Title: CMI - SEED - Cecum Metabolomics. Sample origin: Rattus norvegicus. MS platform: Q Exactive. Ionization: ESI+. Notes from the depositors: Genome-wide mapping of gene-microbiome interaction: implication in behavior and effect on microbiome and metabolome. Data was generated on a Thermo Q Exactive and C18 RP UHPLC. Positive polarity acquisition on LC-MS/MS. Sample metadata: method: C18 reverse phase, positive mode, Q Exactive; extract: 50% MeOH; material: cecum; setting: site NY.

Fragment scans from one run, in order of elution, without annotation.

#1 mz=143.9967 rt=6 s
> 50 % | 84.9598
15–50 % | 122.0193, 120.0237, 102.9702
4–15 % | 97.0076, 121.9661, 120.9810, 102.9481

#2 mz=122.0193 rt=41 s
> 50 % | 122.0193
15–50 % | 105.0700, 97.0077, 84.9598
4–15 % | 99.0036
≤ 4 % | 116.9664, 78.9971, 104.0577, 62.9294, 95.0490, 104.0087, 100.0246, 93.0698

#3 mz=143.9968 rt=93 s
> 50 % | 84.9598
15–50 % | 122.0192, 120.0236, 102.9702
4–15 % | 121.9662, 97.0076

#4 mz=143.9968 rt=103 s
> 50 % | 84.9598
15–50 % | 122.0191, 120.0235, 102.9703
4–15 % | 121.9661, 97.0074, 120.9811

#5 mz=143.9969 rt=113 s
> 50 % | 84.9598
15–50 % | 122.0192, 120.0236, 102.9702
4–15 % | 97.0076, 121.9662, 120.9813

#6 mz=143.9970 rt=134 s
> 50 % | 84.9598
15–50 % | 122.0192, 120.0237, 121.9660, 102.9704
4–15 % | 97.0075, 86.0966, 62.9295, 103.9555, 120.9807

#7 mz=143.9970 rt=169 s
> 50 % | 84.9598, 122.0192, 120.0236
15–50 % | 121.9661, 97.0075, 102.9704
4–15 % | 62.9295, 78.9972
≤ 4 % | 86.0967, 103.9555, 102.0129

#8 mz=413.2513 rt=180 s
> 50 % | 413.2509
4–15 % | 70.0654, 86.0964, 72.0809, 145.9302, 366.3221, 252.2196, 70.0047

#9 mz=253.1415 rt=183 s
> 50 % | 253.1407
4–15 % | 234.1493, 206.1542, 112.1127
≤ 4 % | 207.1572, 114.0405, 128.1685, 61.0806

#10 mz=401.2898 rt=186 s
> 50 % | 401.2870
4–15 % | 86.0966, 129.1019, 70.0656, 120.0809, 204.1048, 154.8629, 198.9777, 178.9041

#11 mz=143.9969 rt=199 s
> 50 % | 84.9598, 122.0193, 120.0237, 121.9662
15–50 % | 97.0076, 102.9704
4–15 % | 62.9295, 102.0130, 103.9558, 78.9973
≤ 4 % | 120.9807, 79.0181, 104.0089, 117.0699, 60.9581, 103.0545, 88.0236

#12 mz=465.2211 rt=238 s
> 50 % | 465.2226
4–15 % | 64.9777, 339.1079
≤ 4 % | 329.8707, 150.1864

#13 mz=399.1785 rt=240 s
> 50 % | 399.1750
4–15 % | 64.9778, 135.0681, 276.1854, 105.0700, 209.1345, 99.9589

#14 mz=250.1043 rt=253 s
> 50 % | 182.0494
15–50 % | 194.0502
4–15 % | 69.0701, 205.0500
≤ 4 % | 162.0438

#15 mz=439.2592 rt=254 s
> 50 % | 232.1222, 371.2586, 275.1273
15–50 % | 250.1325, 59.0496, 131.0701, 389.2682, 353.2486, 214.1121
4–15 % | 372.2618, 293.1375, 130.0655
≤ 4 % | 106.8491, 67.0301

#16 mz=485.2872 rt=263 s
> 50 % | 485.2804
4–15 % | 467.2772, 483.2420, 315.0931

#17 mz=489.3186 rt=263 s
> 50 % | 489.3158
15–50 % | 80.9481
4–15 % | 239.8231, 136.8801, 164.8549

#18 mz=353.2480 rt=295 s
> 50 % | 353.2498
15–50 % | 335.2371, 157.1015
4–15 % | 159.1170, 105.0702, 171.1172, 107.0864, 211.1481, 145.1012, 225.1644, 199.1483, 143.0853, 213.1647, 173.1328, 183.1177, 135.1175, 292.8739, 81.0702, 121.1016, 95.0856, 239.1797

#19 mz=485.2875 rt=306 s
> 50 % | 467.2762
4–15 % | 468.2799, 299.4089, 213.5638, 239.4360, 198.4039, 61.7390, 52.2994, 73.8274, 96.4186, 54.6485, 68.8098, 52.6453, 56.8397

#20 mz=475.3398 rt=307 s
> 50 % | 475.3401
15–50 % | 82.9451
4–15 % | 80.9481
≤ 4 % | 281.7810, 189.1277, 222.8442, 125.8359, 126.0263

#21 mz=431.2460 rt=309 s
> 50 % | 431.2474
15–50 % | 413.2376
4–15 % | 109.1015, 366.8137, 121.1010, 186.1880, 162.9328, 161.1339, 56.8972

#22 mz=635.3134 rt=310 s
> 50 % | 349.1436
15–50 % | 367.1546, 224.0592, 331.1346
4–15 % | 510.2298, 343.1402, 350.1468, 456.2170, 385.1434
≤ 4 % | 180.1021

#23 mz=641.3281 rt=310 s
> 50 % | 224.0661, 337.1499
15–50 % | 212.0659, 315.1671
4–15 % | 349.1498, 338.1520
≤ 4 % | 225.0696

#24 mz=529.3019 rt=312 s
> 50 % | 404.2180, 180.1020
15–50 % | 303.1702
4–15 % | 334.1375, 405.2202, 519.9539, 405.3410, 252.3100
≤ 4 % | 54.0312

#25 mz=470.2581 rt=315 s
> 50 % | 447.2418
15–50 % | 429.2311, 448.2454
≤ 4 % | 80.9481

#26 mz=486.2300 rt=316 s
> 50 % | 445.2029
4–15 % | 162.1123, 446.2061, 427.1917, 315.0641, 103.9919, 203.0067

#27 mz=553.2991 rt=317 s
> 50 % | 202.0837
15–50 % | 327.1676, 148.0733
4–15 % | 203.0874

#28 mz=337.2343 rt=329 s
> 50 % | 337.2372
4–15 % | 209.1328, 255.1752, 319.2429

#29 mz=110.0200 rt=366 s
> 50 % | 87.0041
4–15 % | 77.9989, 96.0092, 67.0546, 69.0452
≤ 4 % | 72.9374

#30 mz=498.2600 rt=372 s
> 50 % | 437.2039
15–50 % | 167.9798, 498.2561
4–15 % | 124.9379, 184.0730, 198.9738, 124.0391, 62.9820, 402.6846, 96.9812, 178.8320, 104.1069, 106.0512, 82.9176, 77.9476, 73.8785
≤ 4 % | 68.9174

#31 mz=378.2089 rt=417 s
> 50 % | 337.1819
15–50 % | 335.1665, 355.1927
4–15 % | 123.0442, 356.1960, 338.1871, 333.1498
≤ 4 % | 378.2133

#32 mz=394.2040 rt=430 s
> 50 % | 123.0440
15–50 % | 375.2892, 371.1900, 376.2930
4–15 % | 124.0475, 353.1782
≤ 4 % | 351.1595

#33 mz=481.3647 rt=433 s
> 50 % | 481.3705
15–50 % | 191.1042, 329.2451
4–15 % | 284.8449

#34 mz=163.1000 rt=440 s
> 50 % | 163.0977, 113.9637
15–50 % | 72.9374, 131.9746
4–15 % | 105.0335, 100.0246, 90.9481, 122.0713, 123.0794, 118.0354, 140.9724
≤ 4 % | 136.0868, 57.0079, 71.9290

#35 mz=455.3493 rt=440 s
> 50 % | 355.2597, 165.0916, 212.2316, 260.0532, 152.9469, 131.0656

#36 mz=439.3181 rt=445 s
> 50 % | 439.3168
15–50 % | 319.1939, 337.2050
4–15 % | 301.6959, 132.0690

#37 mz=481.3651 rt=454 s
> 50 % | 481.3672
15–50 % | 191.1039, 329.2431
4–15 % | 313.2496
≤ 4 % | 234.0833, 404.0438, 72.9577, 56.9624, 58.9783

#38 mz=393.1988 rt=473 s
> 50 % | 325.2114
4–15 % | 326.2156, 90.9768
≤ 4 % | 95.0854, 107.0856

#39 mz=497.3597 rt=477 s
> 50 % | 497.3596
4–15 % | 192.8486, 110.9710, 250.2178, 102.9837, 120.9085

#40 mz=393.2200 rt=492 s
> 50 % | 329.1772
15–50 % | 347.1881, 309.1513, 311.1660, 307.1342
4–15 % | 330.1815, 327.1613
≤ 4 % | 352.1934, 311.1348

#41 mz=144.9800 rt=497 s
> 50 % | 121.9662
15–50 % | 62.9295
4–15 % | 103.9556, 144.9821

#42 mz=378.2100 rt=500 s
> 50 % | 337.1824, 355.1933
15–50 % | 335.1665
4–15 % | 333.1519, 338.1860, 356.1956, 72.9374, 353.1763, 90.9475
≤ 4 % | 336.1688, 237.0581

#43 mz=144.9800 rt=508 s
> 50 % | 121.9662
15–50 % | 62.9295
4–15 % | 103.9556, 144.9825

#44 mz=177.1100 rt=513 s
> 50 % | 119.0495, 136.0875, 153.9374, 88.0220, 135.0918, 107.0859, 135.9278, 159.0922, 58.0658, 91.0546
15–50 % | 135.0670, 121.1017

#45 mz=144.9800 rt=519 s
> 50 % | 121.9662
15–50 % | 62.9295
4–15 % | 103.9556
≤ 4 % | 144.9822

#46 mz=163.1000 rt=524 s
> 50 % | 163.0978, 113.9638
15–50 % | 131.9743
4–15 % | 72.9375, 90.9477, 122.0712, 105.0334
≤ 4 % | 123.0789, 136.0869, 147.0914, 140.0814, 140.9722, 122.0839

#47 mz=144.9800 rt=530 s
> 50 % | 121.9662
15–50 % | 62.9295
4–15 % | 103.9556, 144.9821

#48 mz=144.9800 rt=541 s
> 50 % | 121.9662
15–50 % | 62.9295
4–15 % | 103.9556, 144.9820
≤ 4 % | 120.9650

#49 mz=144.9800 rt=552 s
> 50 % | 121.9662
15–50 % | 62.9294
4–15 % | 103.9556
≤ 4 % | 144.9819

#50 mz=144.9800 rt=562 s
> 50 % | 121.9662
15–50 % | 62.9295
4–15 % | 103.9556, 144.9821

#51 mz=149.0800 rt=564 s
> 50 % | 149.0823
4–15 % | 108.0558, 68.0498, 121.0760, 109.0759, 121.0288
≤ 4 % | 107.0856, 105.0340, 107.0604, 110.0842, 122.0716, 80.0496, 67.0290

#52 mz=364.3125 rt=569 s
> 50 % | 209.1324, 364.3121, 196.1246, 251.1791
15–50 % | 211.1477, 195.1163, 210.1400, 197.1326, 183.1175, 224.1551, 223.1488
4–15 % | 225.1637, 349.2901, 198.1395, 181.1019, 237.1666, 95.0858, 115.8861, 352.7523, 212.1538, 271.8561

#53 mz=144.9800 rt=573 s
> 50 % | 121.9662
15–50 % | 62.9295
4–15 % | 103.9556, 144.9821

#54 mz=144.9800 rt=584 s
> 50 % | 121.9662
15–50 % | 62.9295
4–15 % | 103.9556, 120.9647
≤ 4 % | 144.9822

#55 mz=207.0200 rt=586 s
> 50 % | 115.9641
15–50 % | 133.9747
4–15 % | 184.0017, 165.9911, 116.9718

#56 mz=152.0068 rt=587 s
> 50 % | 88.0043, 97.0099
15–50 % | 115.9642
4–15 % | 111.0203, 133.9751, 111.0549, 89.0020, 100.0139, 78.9991, 99.9279, 64.9083, 150.0884

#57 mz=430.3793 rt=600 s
> 50 % | 165.0911
15–50 % | 430.3808, 164.0832, 205.1229
4–15 % | 166.0945, 163.1123, 251.1544, 81.0700, 290.7881
≤ 4 % | 62.0577

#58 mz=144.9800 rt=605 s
> 50 % | 121.9662
15–50 % | 62.9295
4–15 % | 103.9556, 144.9822

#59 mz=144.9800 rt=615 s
> 50 % | 121.9661
15–50 % | 62.9294
4–15 % | 103.9554, 144.9826

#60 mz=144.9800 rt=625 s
> 50 % | 121.9662
15–50 % | 62.9295
4–15 % | 103.9557, 144.9822
